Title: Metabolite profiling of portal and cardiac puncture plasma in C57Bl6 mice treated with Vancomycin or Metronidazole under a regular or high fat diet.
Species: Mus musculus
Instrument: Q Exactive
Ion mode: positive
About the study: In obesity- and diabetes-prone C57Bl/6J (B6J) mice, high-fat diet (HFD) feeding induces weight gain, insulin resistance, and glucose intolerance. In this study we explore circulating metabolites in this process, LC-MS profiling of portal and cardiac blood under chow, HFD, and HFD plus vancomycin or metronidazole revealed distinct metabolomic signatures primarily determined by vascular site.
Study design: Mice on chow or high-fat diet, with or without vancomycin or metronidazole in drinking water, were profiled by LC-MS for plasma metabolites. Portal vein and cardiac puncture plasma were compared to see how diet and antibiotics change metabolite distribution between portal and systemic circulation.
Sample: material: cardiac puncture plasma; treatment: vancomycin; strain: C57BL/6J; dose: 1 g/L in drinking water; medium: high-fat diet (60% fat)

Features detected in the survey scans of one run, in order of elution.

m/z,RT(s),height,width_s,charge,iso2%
645.286,116,2.5e5,2,-,-
249.131,116,2.4e5,2,-,-
198.148,116,2.4e5,2,-,-
285.130,116,2.4e5,3,-,-
353.229,116,2.3e5,3,-,-
335.219,116,2.2e5,2,-,-
370.329,116,2.2e5,2,-,-
171.614,116,2.0e5,2,-,-
496.417,116,2.0e5,2,-,-
494.225,116,1.9e5,2,-,-
256.189,116,1.8e5,3,-,-
223.168,116,1.7e5,3,-,-
333.142,116,2.5e6,2,1,-
668.453,116,1.2e6,2,1,-
342.064,116,8.5e5,3,-,-
193.158,116,7.9e5,2,-,-
198.075,116,5.9e5,2,-,-
198.051,116,5.9e5,3,-,-
212.090,116,4.7e5,4,-,-
302.230,116,3.2e5,2,-,-
216.158,116,3.1e5,2,-,-
200.163,116,3.1e5,2,-,-
212.163,116,3.1e5,2,-,-
230.173,116,3.0e5,2,-,-
197.152,116,2.9e5,2,-,-
254.210,116,2.8e5,1,-,-
511.346,116,2.7e5,2,-,-
344.094,116,2.7e5,2,-,-
508.204,116,2.5e5,6,-,-
482.403,116,2.4e5,2,-,-
174.083,116,2.2e5,5,-,-
293.194,116,1.9e5,2,-,-
358.109,116,1.8e5,2,-,-
102.709,116,1.7e5,2,-,-
760.507,116,1.7e5,2,-,-
766.647,116,1.7e5,1,-,-
183.137,116,1.7e5,2,-,-
211.168,116,9.3e5,2,-,-
242.210,116,7.8e5,3,-,-
232.042,116,4.9e5,2,-,-
107.070,116,4.4e5,3,-,-
326.303,116,4.0e5,2,-,-
394.219,116,3.8e5,3,-,-
152.070,116,3.7e5,6,-,-
300.287,116,3.6e5,2,-,-
180.158,116,3.5e5,3,-,-
150.090,116,3.4e5,2,-,-
132.101,116,2.5e5,5,-,-
386.140,116,2.4e5,2,-,-
363.152,116,2.1e5,3,-,-
502.371,116,2.1e5,1,-,-
186.148,116,2.0e5,3,-,-
179.142,116,2.0e5,2,-,-
278.158,116,1.9e5,3,-,-
265.080,116,1.8e5,3,-,-
246.058,117,1.3e6,2,1,-
258.058,117,8.9e5,2,-,-
181.025,117,7.4e5,3,-,-
71.085,117,7.3e5,2,-,-
216.194,117,3.9e5,2,-,-
242.173,117,2.7e5,2,-,-
279.091,117,2.7e5,2,-,-
115.075,117,2.0e5,5,-,-
247.053,117,1.7e5,2,-,-
347.219,117,1.2e6,2,1,-
167.106,117,6.7e5,6,-,-
173.116,117,6.4e5,5,-,-
177.090,117,5.4e5,6,-,-
269.184,117,5.3e5,5,-,-
287.194,117,4.6e5,2,-,-
288.215,117,3.1e5,3,-,-
105.090,117,2.9e5,4,-,-
89.059,117,2.7e5,8,-,-
84.080,117,2.5e5,2,-,-
274.199,117,2.4e5,4,-,-
132.530,117,2.1e5,3,-,-
112.017,117,2.0e5,3,-,-
143.106,117,1.7e5,3,-,-
207.158,117,2.0e6,5,-,-
158.026,117,1.3e6,5,-,-
131.106,117,3.3e5,4,-,-
332.328,117,3.2e5,6,-,-
224.184,117,3.1e5,5,-,-
344.225,117,2.9e5,12,-,-
287.084,117,1.8e5,1,-,-
646.144,117,1.7e5,2,-,-
219.021,117,3.0e5,5,-,-
647.153,117,2.7e5,5,-,-
304.297,118,5.2e5,5,1,-
683.127,118,4.4e5,4,-,-
728.162,118,2.1e5,3,-,-
684.119,118,2.0e5,2,-,-
286.210,118,6.5e5,5,-,-
300.199,118,6.3e5,16,-,-
682.121,118,6.0e5,4,-,-
131.117,118,2.2e5,5,-,-
140.999,118,4.6e5,6,-,-
145.060,118,4.0e5,5,-,-
87.080,118,3.0e5,4,-,-
73.064,118,2.4e5,4,-,-
208.161,118,2.4e5,4,-,-
130.049,118,2.3e5,7,-,-
463.853,118,1.8e5,3,-,-
74.096,119,1.1e6,2,-,-
244.062,119,9.3e5,5,1,-
83.060,119,8.8e5,4,-,-
232.068,119,7.3e5,6,-,-
283.173,119,4.2e5,9,-,-
189.063,119,3.4e5,7,-,-
262.178,119,3.2e5,6,-,-
261.131,119,2.5e5,5,-,-
133.085,119,2.4e5,7,-,-
113.034,119,2.1e5,5,-,-
191.127,119,1.9e5,8,-,-
140.106,119,4.0e5,9,-,-
206.065,119,3.3e5,4,-,-
274.076,119,2.1e6,10,1,-
114.029,119,2.2e5,11,-,-
174.050,119,6.8e5,12,-,-
182.019,119,3.6e5,5,-,-
250.054,119,3.0e5,5,-,-
149.116,119,2.2e5,9,-,-
94.065,119,1.7e5,21,-,-
461.855,120,2.0e5,3,-,-
79.021,120,4.7e5,40,-,-
85.039,120,2.3e5,15,-,-
130.158,120,1.7e5,6,-,-
285.045,120,4.9e5,10,-,-
711.063,121,1.2e6,10,1,-
340.045,121,1.0e6,9,-,-
446.051,121,8.7e5,9,-,-
444.054,121,8.0e5,9,-,-
217.055,121,6.9e5,12,-,-
179.039,121,4.2e5,9,-,-
391.051,121,3.1e5,9,-,-
74.096,121,2.2e6,2,1,-
713.060,121,1.4e6,10,-,-
338.047,121,1.3e6,10,-,-
715.058,121,1.2e6,10,1,56
336.050,121,7.2e5,9,-,-
709.066,121,6.1e5,9,-,-
448.048,121,6.1e5,9,-,-
501.051,121,4.9e5,7,-,-
177.042,121,4.0e5,9,-,-
393.047,121,3.7e5,9,-,-
283.048,121,3.3e5,8,-,-
287.042,121,3.2e5,6,-,-
719.052,121,2.8e5,7,-,-
707.069,121,1.8e5,9,-,-
499.054,121,5.4e5,10,-,-
497.057,121,4.3e5,9,-,-
256.174,121,5.2e5,20,-,-
395.045,121,1.8e5,7,-,-
74.096,122,2.4e6,3,-,-
342.042,122,4.4e5,10,-,-
450.045,122,2.3e5,7,-,-
102.127,122,4.6e5,10,-,-
276.128,122,2.7e5,9,-,-
232.153,123,1.1e6,6,-,-
460.266,123,2.3e5,10,1,-
369.349,124,1.4e6,16,1,-
204.048,124,1.2e6,248,-,-
130.060,124,5.4e5,16,-,-
86.096,126,2.9e5,4,-,-
74.096,128,1.2e6,21,-,-
144.981,129,3.1e5,2,-,-
206.080,130,1.8e5,5,-,-
250.986,130,3.4e5,16,-,-
624.442,132,4.1e5,6,-,-
625.445,133,1.7e5,6,-,-
253.142,133,2.5e5,7,-,-
206.101,133,2.3e5,23,-,-
271.152,135,1.4e6,6,1,-
289.162,135,3.5e5,8,1,-
306.189,135,1.8e5,10,-,-
269.173,135,2.7e5,12,-,-
305.193,136,2.1e5,13,-,-
333.188,136,3.2e5,6,1,-
313.160,137,1.5e6,3,1,-
336.235,137,8.6e5,6,1,-
372.125,137,6.4e5,7,-,-
371.121,137,3.8e5,5,-,-
146.979,137,1.8e5,10,-,-
253.118,137,3.4e5,5,-,-
203.090,138,2.6e6,4,1,-
220.117,138,1.9e6,7,1,-
149.059,138,3.8e5,5,-,-
299.144,138,3.1e5,3,-,-
218.109,138,2.8e5,3,-,-
123.080,138,2.3e6,3,1,-
234.132,138,1.1e6,3,1,-
380.334,138,3.2e5,2,1,-
186.083,138,2.9e5,4,-,-
121.064,138,2.3e5,5,-,-
322.220,138,2.2e5,2,-,-
127.075,138,2.1e5,4,-,-
163.074,138,2.1e5,4,-,-
257.136,138,1.8e5,3,-,-
151.074,138,2.4e6,3,1,-
173.080,138,2.0e6,2,1,-
